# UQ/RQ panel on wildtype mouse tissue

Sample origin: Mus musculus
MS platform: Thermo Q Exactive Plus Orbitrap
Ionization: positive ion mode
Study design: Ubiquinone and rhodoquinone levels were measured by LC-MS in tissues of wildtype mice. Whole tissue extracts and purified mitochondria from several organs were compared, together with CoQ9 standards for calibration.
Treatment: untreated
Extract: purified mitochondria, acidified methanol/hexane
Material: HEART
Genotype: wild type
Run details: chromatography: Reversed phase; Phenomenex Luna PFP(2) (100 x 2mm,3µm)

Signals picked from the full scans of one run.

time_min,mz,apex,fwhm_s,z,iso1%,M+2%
3.93,756.558,3.1e4,18,1,40,-
3.93,804.561,3.0e4,7,1,44,-
3.93,922.727,2.9e4,4,1,58,37
3.93,882.607,2.6e4,12,-,-,-
3.93,887.759,2.1e4,12,-,-,-
3.93,854.573,1.9e4,15,-,-,-
3.93,842.567,1.7e4,17,-,-,-
3.94,832.591,6.6e4,10,1,43,-
3.94,817.674,4.9e4,4,-,-,-
3.94,844.668,4.0e4,12,1,46,-
3.94,870.710,2.9e4,9,-,-,-
3.94,954.792,2.7e4,9,-,-,-
3.94,910.556,2.7e4,7,-,-,-
3.94,842.673,2.5e4,12,1,47,-
3.94,625.520,2.1e4,20,-,-,-
3.94,800.629,2.0e4,11,-,-,-
3.94,915.762,1.7e4,11,-,-,-
3.95,655.567,2.1e4,34,-,-,-
3.95,890.587,1.7e4,4,-,-,-
3.96,872.626,2.3e4,15,-,-,-
3.96,953.778,2.2e4,12,-,-,-
3.96,885.547,1.6e4,54,-,-,-
3.97,819.597,3.9e4,18,-,-,-
3.97,940.772,2.0e4,10,-,-,-
3.98,769.560,6.0e4,16,-,-,-
3.98,846.620,4.2e4,20,1,62,-
3.98,776.561,4.2e4,7,-,-,-
3.98,886.765,3.9e4,9,-,-,-
3.98,719.559,2.1e4,9,-,-,-
3.98,978.790,2.1e4,9,-,-,-
3.98,828.667,1.8e4,16,-,-,-
3.99,764.506,4.9e4,6,1,36,-
3.99,820.603,4.0e4,12,-,-,-
3.99,892.674,2.7e4,31,-,-,-
3.99,701.565,2.5e4,21,-,-,-
3.99,839.533,2.4e4,7,-,-,-
3.99,710.279,2.3e4,7,-,-,-
4.00,858.498,2.0e4,12,-,-,-
4.00,754.560,1.7e4,7,1,75,-
4.01,848.646,2.0e4,4,-,-,-
4.01,902.570,1.6e4,18,-,-,-
4.02,928.774,7.6e4,12,1,50,-
4.02,902.750,6.2e4,13,1,32,-
4.02,770.570,5.5e4,17,-,-,-
4.02,796.568,4.1e4,12,-,-,-
4.02,778.576,3.8e4,14,-,-,-
4.02,884.757,2.6e4,10,1,52,-
4.02,914.771,2.4e4,9,-,-,-
4.02,733.557,2.1e4,10,-,-,-
4.03,874.739,6.2e4,14,1,54,-
4.03,745.574,4.4e4,38,-,-,-
4.03,767.547,4.3e4,19,-,-,-
4.03,952.773,3.4e4,14,-,-,-
4.03,720.563,2.9e4,15,-,-,-
4.03,777.568,2.6e4,10,-,-,-
4.03,842.667,2.3e4,7,1,55,-
4.03,771.585,2.3e4,5,-,-,-
4.03,828.516,1.8e4,4,-,-,-
4.03,821.609,1.7e4,6,-,-,-
4.04,724.528,7.1e4,13,1,52,38
4.04,749.530,4.3e4,14,-,-,-
4.04,692.527,4.1e4,23,-,-,-
4.04,671.505,3.0e4,5,-,-,-
4.04,852.665,2.8e4,8,1,57,-
4.04,815.539,2.7e4,4,-,-,-
4.04,740.524,2.3e4,6,-,-,-
4.04,643.516,2.1e4,8,-,-,-
4.04,798.549,1.8e4,8,-,-,-
4.04,941.794,1.7e4,9,-,-,-
4.05,750.540,6.2e4,14,-,-,-
4.05,718.544,4.3e4,29,-,-,-
4.05,742.544,3.1e4,14,1,55,-
4.05,833.596,2.5e4,4,-,-,-
4.05,639.522,1.6e4,4,-,-,-
4.05,602.447,1.6e4,3,-,-,-
4.06,776.576,4.7e4,6,-,-,-
4.06,842.530,2.8e4,9,-,-,-
4.06,710.496,1.8e4,9,-,-,-
4.06,952.581,1.8e4,9,1,63,-
4.07,748.525,6.4e4,11,-,-,-
4.07,723.513,4.9e4,11,-,-,-
4.07,660.486,4.1e4,5,-,-,-
4.07,833.439,3.1e4,9,-,-,-
4.07,604.396,2.3e4,9,-,-,-
4.07,771.573,2.3e4,4,-,-,-
4.07,747.575,2.2e4,4,-,-,-
4.07,938.450,2.0e4,8,-,-,-
4.08,606.460,4.6e4,5,-,-,-
4.08,640.547,2.4e4,6,-,-,-
4.08,908.532,2.3e4,7,-,-,-
4.08,654.550,2.0e4,11,-,-,-
4.09,701.558,2.5e4,4,-,-,-
4.09,622.439,2.0e4,4,-,-,-
4.09,611.180,1.9e4,9,-,-,-
4.10,818.456,3.8e4,14,-,-,-
4.10,811.510,2.7e4,4,-,-,-
4.10,647.508,2.3e4,6,-,-,-
4.10,715.537,2.2e4,4,-,-,-
4.10,638.658,2.0e4,12,-,-,-
4.10,713.432,1.8e4,4,-,-,-
4.11,650.493,2.6e4,9,-,-,-
4.12,658.510,6.6e4,28,-,-,-
4.12,679.486,5.5e4,16,-,-,-
4.12,878.507,5.2e4,12,-,-,-
4.12,618.422,2.9e4,6,-,-,-
4.12,666.456,2.0e4,6,-,-,-
4.12,605.403,2.0e4,19,-,-,-
4.13,600.472,6.9e4,31,-,-,-
4.13,818.616,4.1e4,13,-,-,-
4.13,703.538,3.5e4,7,-,-,-
4.13,765.559,3.1e4,7,-,-,-
4.13,631.466,2.0e4,11,-,-,-
4.13,611.503,1.9e4,6,-,-,-
4.14,906.555,7.0e4,9,1,68,-
4.14,982.789,6.1e4,2,-,-,-
4.14,876.667,4.3e4,14,1,42,-
4.14,694.541,3.7e4,14,-,-,-
4.14,754.612,3.6e4,4,-,-,-
4.14,852.613,3.3e4,3,2,57,-
4.14,862.654,2.8e4,15,-,-,-
4.14,675.504,2.8e4,13,-,-,-
4.14,778.589,2.7e4,3,-,-,-
4.14,853.595,2.6e4,8,-,-,-
4.14,795.461,2.3e4,7,-,-,-
4.14,710.486,2.1e4,6,-,-,-
4.14,641.470,1.6e4,7,-,-,-
4.15,938.758,7.3e4,3,-,-,-
4.15,673.527,6.0e4,16,-,-,-
4.15,601.467,4.7e4,10,-,-,-
4.15,701.552,4.0e4,4,-,-,-
4.15,674.502,3.7e4,4,-,-,-
4.15,608.475,3.4e4,8,1,41,-
4.15,696.523,3.3e4,8,-,-,-
4.15,737.537,2.6e4,9,-,-,-
4.15,861.477,2.4e4,6,-,-,-
4.15,761.243,2.1e4,3,-,-,-
4.15,958.686,1.7e4,5,-,-,-
4.16,871.543,6.6e4,3,-,-,-
4.16,752.521,6.3e4,23,-,-,-
4.16,665.009,5.7e4,13,1,25,-
4.16,832.639,5.5e4,16,1,55,-
4.16,774.595,5.3e4,14,1,57,-
4.16,894.737,5.1e4,2,-,-,-
4.16,895.738,5.0e4,3,-,-,-
4.16,687.549,4.7e4,12,-,-,-
4.16,649.495,3.9e4,7,-,-,-
4.16,740.549,3.6e4,6,-,-,-
4.16,962.594,3.6e4,4,-,-,-
4.16,804.611,3.2e4,9,1,58,-
4.16,868.146,3.0e4,8,1,37,-
4.16,839.120,3.0e4,2,-,-,-
4.16,773.581,2.7e4,6,-,-,-
4.16,964.733,2.6e4,4,-,-,-
4.16,918.687,2.3e4,6,-,-,-
4.16,622.432,2.0e4,4,-,-,-
4.16,877.684,2.0e4,6,-,-,-
4.16,757.577,1.9e4,5,-,-,-
4.16,898.615,1.8e4,5,-,-,-
4.16,634.984,1.8e4,13,-,-,-
4.17,751.562,7.2e4,12,2,79,-
4.17,606.472,6.4e4,9,2,71,-
4.17,723.046,5.7e4,11,1,22,-
4.17,717.555,5.2e4,25,-,-,-
4.17,610.501,4.9e4,7,-,-,-
4.17,670.517,4.8e4,17,-,-,-
4.17,660.493,4.7e4,15,-,-,-
4.17,626.488,4.6e4,6,-,-,-
4.17,714.540,4.0e4,11,-,-,-
4.17,920.703,3.8e4,15,-,-,-
4.17,715.542,3.3e4,4,-,-,-
4.17,936.558,3.3e4,6,-,-,-
4.17,602.464,3.0e4,9,-,-,-
4.17,819.623,2.8e4,7,-,-,-
4.17,921.728,2.5e4,9,-,-,-
4.17,685.221,2.4e4,3,-,-,-
4.17,932.866,2.2e4,11,-,-,-
4.17,692.229,2.1e4,6,-,-,-
4.17,766.078,1.9e4,5,-,-,-
4.18,700.552,7.3e4,7,-,-,-
4.18,702.535,6.6e4,20,-,-,-
4.18,635.991,4.7e4,8,-,-,-
4.18,810.107,3.9e4,10,-,-,-
4.18,753.501,3.0e4,4,-,-,-
4.18,854.583,2.7e4,17,-,-,-
4.18,682.494,2.6e4,5,-,-,-
4.18,711.585,2.4e4,8,-,-,-
4.18,807.579,2.4e4,2,-,-,-
4.18,679.006,1.9e4,10,-,-,-
4.18,878.663,1.8e4,4,-,-,-
4.19,744.581,7.3e4,7,-,-,-
4.19,789.294,2.5e4,20,-,-,-
4.19,624.554,2.0e4,5,-,-,-
4.20,643.525,5.9e4,10,-,-,-
4.20,860.676,3.5e4,4,-,-,-
4.20,839.640,3.3e4,3,-,-,-
4.20,667.560,3.3e4,4,-,-,-
4.20,992.744,1.9e4,7,-,-,-
4.20,969.679,1.8e4,7,-,-,-
4.21,656.535,7.0e4,10,-,-,-
4.21,693.545,6.5e4,16,-,-,-
4.21,781.089,5.5e4,12,2,69,-
4.21,616.467,5.2e4,32,-,-,-
4.21,718.556,4.3e4,5,-,-,-
4.21,830.622,3.8e4,6,1,66,-
4.21,734.562,2.9e4,3,-,-,-
4.21,847.623,1.7e4,9,-,-,-
4.21,865.653,1.7e4,6,-,-,-
4.21,947.690,1.6e4,7,-,-,-
4.22,751.577,6.8e4,6,-,-,-
4.22,621.445,6.2e4,17,-,-,-
4.22,694.029,5.3e4,13,-,-,-
4.22,619.962,5.1e4,11,-,-,-
4.22,714.552,3.6e4,6,-,-,-
4.22,615.590,2.6e4,8,-,-,-
4.22,685.558,1.8e4,7,-,-,-
4.23,648.983,6.7e4,12,1,21,-
4.23,750.559,3.3e4,5,-,-,-
4.23,874.635,2.9e4,8,1,60,-
4.23,835.578,2.8e4,5,-,-,-
4.23,817.613,2.7e4,19,-,-,-
4.23,948.728,2.7e4,20,-,-,-
4.23,726.572,2.6e4,5,-,-,-
4.23,627.489,2.5e4,10,-,-,-
4.23,655.493,2.5e4,6,-,-,-
4.23,952.710,2.4e4,9,-,-,-
4.23,713.548,2.2e4,9,-,-,-
4.23,989.702,2.1e4,2,-,-,-
4.23,849.643,2.0e4,6,-,-,-
4.23,693.024,1.8e4,14,-,-,-
4.23,684.200,1.6e4,3,-,-,-
4.24,732.554,6.6e4,28,1,57,-
4.24,794.086,6.4e4,12,1,41,-
4.24,809.619,6.4e4,5,-,-,-
4.24,851.624,6.1e4,10,2,68,-
4.24,622.544,6.1e4,6,-,-,-
4.24,728.582,5.2e4,12,-,-,-
4.24,896.679,5.0e4,4,-,-,-
4.24,844.624,4.2e4,12,1,66,-
4.24,698.539,4.2e4,13,-,-,-
4.24,724.608,3.9e4,4,-,-,-
4.24,925.664,3.5e4,7,-,-,-
4.24,796.524,3.4e4,2,-,-,-
4.24,755.561,3.4e4,7,-,-,-
4.24,770.596,3.3e4,6,-,-,-
4.24,968.685,3.2e4,7,1,62,-
4.24,726.557,3.1e4,7,-,-,-
4.24,604.971,3.0e4,11,-,-,-
4.24,924.652,3.0e4,8,-,-,-
4.24,779.588,2.9e4,23,2,52,-
4.24,834.599,2.7e4,8,-,-,-
4.24,618.473,2.6e4,4,-,-,-
4.24,881.298,2.5e4,6,3,170,-
4.24,897.165,2.5e4,7,-,-,-
4.24,671.516,2.4e4,4,-,-,-
4.24,888.639,2.4e4,4,-,-,-
4.24,890.633,2.2e4,5,-,-,-
4.24,931.683,2.0e4,7,1,91,-
4.24,945.685,1.7e4,4,-,-,-
4.24,949.699,1.6e4,3,-,-,-
4.24,905.678,1.6e4,4,-,-,-
4.25,674.515,7.4e4,6,1,65,-
4.25,880.639,6.1e4,9,1,69,-
4.25,717.264,5.9e4,13,1,34,-
4.25,640.544,5.2e4,11,-,-,-
4.25,904.697,4.3e4,10,-,-,-
4.25,826.690,4.1e4,2,-,-,-
4.25,776.581,4.0e4,5,-,-,-
4.25,692.222,3.9e4,4,-,-,-
4.25,771.591,3.6e4,5,-,-,-
4.25,729.552,3.2e4,12,-,-,-
4.25,846.636,3.1e4,15,-,-,-
4.25,881.284,2.4e4,10,-,-,-
4.25,901.636,2.4e4,5,-,-,-
4.25,683.528,2.2e4,10,-,-,-
4.25,910.168,2.1e4,7,-,-,-
4.25,991.689,2.0e4,4,-,-,-
4.25,914.679,1.8e4,5,-,-,-
4.25,916.661,1.7e4,7,-,-,-
4.27,780.600,7.0e4,7,-,-,-
4.27,840.669,3.6e4,7,-,-,-
4.27,866.650,2.7e4,6,-,-,-
4.27,854.566,2.4e4,4,-,-,-
4.27,641.540,2.2e4,9,-,-,-
4.27,795.327,1.8e4,4,-,-,-
4.28,759.259,5.8e4,15,-,-,-
4.28,868.680,5.5e4,6,-,-,-
4.28,884.686,3.6e4,14,-,-,-
4.28,756.573,3.5e4,10,-,-,-
4.28,736.189,3.0e4,15,-,-,-
4.28,861.502,2.8e4,9,-,-,-
4.28,887.666,2.7e4,4,-,-,-
4.28,676.479,2.2e4,11,-,-,-
4.28,743.436,1.8e4,9,-,-,-
4.28,878.671,1.7e4,3,-,-,-
4.29,700.543,5.5e4,2,-,-,-
4.29,781.619,5.3e4,6,-,-,-
4.29,738.625,4.8e4,8,1,41,-
4.29,882.668,4.0e4,9,-,-,-
4.29,860.664,4.0e4,6,-,-,-
4.29,659.515,3.8e4,13,-,-,-
4.29,879.282,3.6e4,10,3,80,-
4.29,798.641,2.4e4,5,-,-,-
4.29,668.549,2.3e4,9,-,-,-
4.29,713.558,2.1e4,7,-,-,-
4.29,921.708,1.9e4,9,-,-,-
4.29,944.692,1.7e4,6,-,-,-
4.29,880.283,1.6e4,9,-,-,-
4.30,655.379,5.0e4,4,-,-,-
4.30,645.502,5.0e4,18,-,-,-
4.30,684.556,4.8e4,7,-,-,-
4.30,839.654,4.1e4,9,-,-,-
4.30,624.548,3.6e4,4,-,-,-
4.30,741.566,3.5e4,6,-,-,-
4.30,842.651,2.7e4,7,-,-,-
4.30,863.632,2.5e4,6,-,-,-
4.30,727.556,2.5e4,6,-,-,-
4.30,783.618,1.8e4,3,-,-,-
4.30,824.109,1.8e4,9,-,-,-
4.30,906.853,1.7e4,17,-,-,-
4.30,721.188,1.6e4,7,-,-,-
4.31,601.478,5.9e4,11,-,-,-
4.31,694.601,5.3e4,12,-,-,-
4.31,824.642,4.4e4,6,-,-,-
4.31,867.671,3.9e4,4,-,-,-
4.31,796.664,3.9e4,5,-,-,-
4.31,743.571,3.8e4,6,-,-,-
4.31,633.991,3.7e4,14,-,-,-
4.31,902.676,3.3e4,15,-,-,-
4.31,721.567,3.2e4,15,-,-,-
4.31,881.138,3.0e4,9,-,-,-
4.31,695.581,3.0e4,7,-,-,-
4.31,696.603,2.8e4,7,-,-,-
4.31,938.706,2.8e4,3,-,-,-
4.31,861.648,2.1e4,13,-,-,-
4.32,604.459,6.3e4,12,-,-,-
4.32,608.558,6.1e4,3,1,49,-
4.32,638.563,5.2e4,6,-,-,-
4.32,909.683,4.8e4,9,-,-,-
4.32,896.701,4.5e4,5,-,-,-
4.32,618.483,3.7e4,5,-,-,-
4.32,843.633,3.6e4,4,-,-,-
4.32,784.595,3.2e4,6,-,-,-
4.32,666.559,3.2e4,3,-,-,-
4.32,828.628,3.0e4,3,-,-,-
4.32,892.689,2.6e4,10,-,-,-
4.32,923.628,2.4e4,13,-,-,-
4.32,653.554,2.2e4,7,-,-,-
4.32,797.539,2.1e4,10,-,-,-
4.32,722.038,1.8e4,16,-,-,-
4.32,958.716,1.8e4,9,-,-,-
4.32,955.701,1.7e4,6,-,-,-
4.32,846.370,1.7e4,5,-,-,-
4.32,723.042,1.6e4,5,-,-,-
4.32,924.648,1.6e4,6,-,-,-
4.32,853.129,1.6e4,10,-,-,-
4.33,934.618,6.1e4,6,1,62,-
4.33,814.355,5.9e4,4,-,-,-
4.33,692.208,4.8e4,3,1,50,-
4.33,704.521,4.8e4,18,-,-,-
4.33,774.436,4.7e4,15,-,-,-
4.33,771.602,4.6e4,6,-,-,-
4.33,659.522,4.0e4,6,-,-,-
4.33,912.706,3.6e4,16,-,-,-
4.33,815.625,3.6e4,7,-,-,-
4.33,879.594,3.4e4,8,-,-,-
4.33,630.500,3.2e4,9,-,-,-
4.33,820.609,3.2e4,4,-,-,-
4.33,874.641,3.1e4,9,-,-,-
4.33,744.227,2.9e4,9,1,62,-
4.33,759.587,2.9e4,4,-,-,-
4.33,946.713,2.9e4,6,1,81,-
4.33,856.530,2.6e4,4,-,-,-
4.33,918.677,2.6e4,6,-,-,-
4.33,810.668,2.5e4,4,-,-,-
4.33,747.564,2.5e4,6,-,-,-
4.33,933.705,2.4e4,4,-,-,-
4.33,907.685,2.4e4,6,-,-,-
4.33,930.691,2.4e4,14,-,-,-
4.33,916.667,2.3e4,2,-,-,-
4.33,833.633,2.3e4,7,-,-,-
4.33,809.106,2.2e4,11,-,-,-
4.33,989.704,2.2e4,6,-,-,-
4.33,889.647,2.1e4,8,-,-,-
4.33,643.986,2.1e4,5,-,-,-
4.33,767.268,2.1e4,3,-,-,-
4.33,980.728,1.8e4,9,-,-,-
4.33,969.715,1.8e4,4,-,-,-
4.33,764.304,1.7e4,4,-,-,-
4.33,762.202,1.7e4,10,-,-,-
4.33,781.080,1.6e4,3,-,-,-
4.34,772.607,6.0e4,6,-,-,-
4.34,663.014,5.6e4,10,-,-,-
4.34,650.559,5.0e4,9,-,-,-
4.34,756.592,4.1e4,2,-,-,-
4.34,700.557,3.6e4,5,-,-,-
4.34,654.570,3.1e4,4,-,-,-
4.34,873.630,2.9e4,10,-,-,-
4.34,789.513,2.9e4,6,-,-,-
4.34,918.690,2.5e4,6,-,-,-
4.34,891.658,1.9e4,7,-,-,-
